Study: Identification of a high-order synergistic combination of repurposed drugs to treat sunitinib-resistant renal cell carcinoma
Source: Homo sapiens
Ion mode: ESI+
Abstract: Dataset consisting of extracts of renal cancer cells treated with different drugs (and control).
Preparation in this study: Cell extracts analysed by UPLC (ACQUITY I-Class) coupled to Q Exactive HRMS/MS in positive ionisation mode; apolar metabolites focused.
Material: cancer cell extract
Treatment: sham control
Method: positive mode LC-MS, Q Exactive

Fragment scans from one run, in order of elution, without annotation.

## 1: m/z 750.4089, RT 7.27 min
- 709.381 (999)
- 87.092 (859)
- 710.384 (156)
- 693.350 (140)
- 184.073 (64)
- 387.290 (56)
- 487.181 (43)

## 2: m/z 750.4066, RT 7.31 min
- 709.379 (999)
- 87.092 (981)
- 710.384 (192)
- 693.347 (106)
- 88.095 (69)
- 184.073 (55)
- 487.181 (46)

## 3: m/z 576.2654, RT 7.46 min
- 535.239 (999)
- 87.092 (289)
- 519.208 (238)
- 331.052 (97)
- 536.241 (93)
- 576.264 (60)

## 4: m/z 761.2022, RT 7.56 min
- 184.073 (999)
- 86.097 (167)
- 91.058 (95)
- 125.000 (90)
- 185.077 (63)
- 299.061 (53)
- 73.047 (49)
- 285.009 (44)

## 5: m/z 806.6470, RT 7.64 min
- 184.073 (999)
- 806.641 (247)
- 86.097 (192)
- 125.000 (106)
- 60.081 (40)

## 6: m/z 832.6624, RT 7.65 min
- 184.073 (999)
- 832.673 (697)
- 86.097 (173)
- 125.000 (87)

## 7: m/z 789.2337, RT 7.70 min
- 184.074 (999)
- 86.097 (139)
- 185.077 (89)
- 125.000 (65)

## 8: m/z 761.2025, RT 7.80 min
- 184.073 (999)
- 86.097 (181)
- 91.058 (109)
- 125.000 (96)
- 299.062 (66)
- 185.077 (65)
- 285.010 (55)
- 73.047 (52)
- 355.070 (50)
- 372.103 (46)
- 225.043 (45)
- 371.101 (45)
- 60.082 (40)

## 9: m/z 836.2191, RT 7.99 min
- 91.058 (999)
- 184.073 (608)
- 299.062 (511)
- 73.047 (471)
- 285.009 (401)
- 225.043 (320)
- 371.102 (300)
- 355.070 (290)
- 300.062 (215)
- 301.060 (213)
- 373.099 (212)
- 286.010 (211)
- 357.068 (208)
- 167.056 (188)
- 356.072 (185)
- 372.102 (181)
- 359.027 (179)
- 287.007 (159)
- 223.064 (158)
- 361.027 (138)
- 86.097 (138)
- 447.115 (124)
- 431.087 (121)
- 836.220 (109)
- 226.044 (102)
- 227.040 (96)
- 446.120 (86)
- 445.120 (75)

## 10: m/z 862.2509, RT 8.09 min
- 184.073 (999)
- 86.097 (199)
- 732.558 (106)
- 846.550 (98)
- 288.278 (68)

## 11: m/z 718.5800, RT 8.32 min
- 184.073 (999)
- 718.572 (156)
- 86.097 (155)
- 125.000 (85)

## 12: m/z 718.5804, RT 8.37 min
- 184.073 (999)
- 86.097 (153)
- 718.573 (148)
- 125.000 (75)

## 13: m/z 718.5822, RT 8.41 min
- 184.073 (999)
- 86.097 (179)
- 718.574 (130)
- 577.518 (123)
- 125.000 (94)

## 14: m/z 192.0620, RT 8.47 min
- 128.019 (999)
- 146.030 (323)
- 100.025 (154)
- 110.009 (102)
- 86.993 (74)
- 105.003 (71)
- 118.035 (65)
- 82.014 (65)
- 151.036 (62)
- 68.983 (42)

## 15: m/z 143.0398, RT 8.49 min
- 79.018 (999)
- 88.024 (342)
- 70.013 (187)
- 56.966 (124)
- 120.024 (56)

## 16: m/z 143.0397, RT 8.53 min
- 79.018 (999)
- 88.024 (474)
- 70.013 (172)
- 56.966 (124)
- 120.024 (123)
- 84.960 (90)

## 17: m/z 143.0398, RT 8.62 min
- 79.018 (999)
- 84.960 (930)
- 88.024 (534)
- 120.024 (456)
- 102.970 (166)
- 56.966 (150)
- 70.013 (139)
- 97.008 (99)
- 120.981 (53)

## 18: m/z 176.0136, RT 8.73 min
- 125.003 (999)
- 106.992 (343)
- 97.008 (212)
- 176.013 (198)
- 128.951 (189)
- 158.003 (173)
- 146.961 (169)
- 55.935 (97)
- 135.945 (83)
- 78.997 (74)
- 153.956 (73)
- 125.961 (41)

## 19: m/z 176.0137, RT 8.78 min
- 125.003 (999)
- 106.992 (376)
- 97.008 (217)
- 176.013 (201)
- 158.003 (190)
- 146.961 (160)
- 128.951 (154)
- 153.956 (87)
- 135.945 (85)
- 55.935 (81)
- 78.998 (68)

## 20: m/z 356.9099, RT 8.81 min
- 90.977 (999)
- 220.935 (538)
- 288.922 (520)
- 315.884 (68)
- 320.862 (62)
- 338.871 (57)
- 328.895 (54)
- 343.719 (49)
- 160.841 (45)

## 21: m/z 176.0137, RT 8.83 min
- 125.003 (999)
- 106.992 (372)
- 97.008 (208)
- 176.013 (185)
- 158.003 (172)
- 128.951 (159)
- 146.961 (137)
- 78.998 (77)
- 55.935 (75)
- 135.945 (70)
- 153.956 (69)

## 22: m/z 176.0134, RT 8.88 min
- 125.002 (999)
- 106.992 (363)
- 97.008 (231)
- 158.003 (177)
- 176.013 (176)
- 128.951 (133)
- 146.961 (116)
- 78.997 (79)
- 153.956 (63)
- 55.935 (61)
- 135.945 (49)

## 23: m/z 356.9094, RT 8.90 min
- 90.977 (999)
- 288.922 (560)
- 220.935 (366)
- 338.874 (58)
- 331.859 (55)
- 328.890 (53)
- 306.914 (50)
- 240.928 (49)
- 244.886 (48)
- 150.949 (44)
- 166.069 (43)

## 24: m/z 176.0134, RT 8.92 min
- 125.002 (999)
- 106.992 (399)
- 97.008 (235)
- 176.013 (196)
- 158.003 (192)
- 128.951 (141)
- 146.961 (136)
- 55.935 (73)
- 153.956 (71)
- 78.997 (71)
- 135.945 (65)

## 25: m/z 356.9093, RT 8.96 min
- 90.977 (999)
- 288.922 (583)
- 220.934 (512)
- 315.883 (103)
- 310.906 (74)
- 315.920 (57)
- 338.868 (51)
- 84.960 (51)
- 333.894 (51)
- 69.985 (45)

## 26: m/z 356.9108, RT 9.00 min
- 90.977 (999)
- 288.922 (615)
- 220.935 (424)
- 315.887 (95)
- 328.893 (82)
- 338.871 (66)
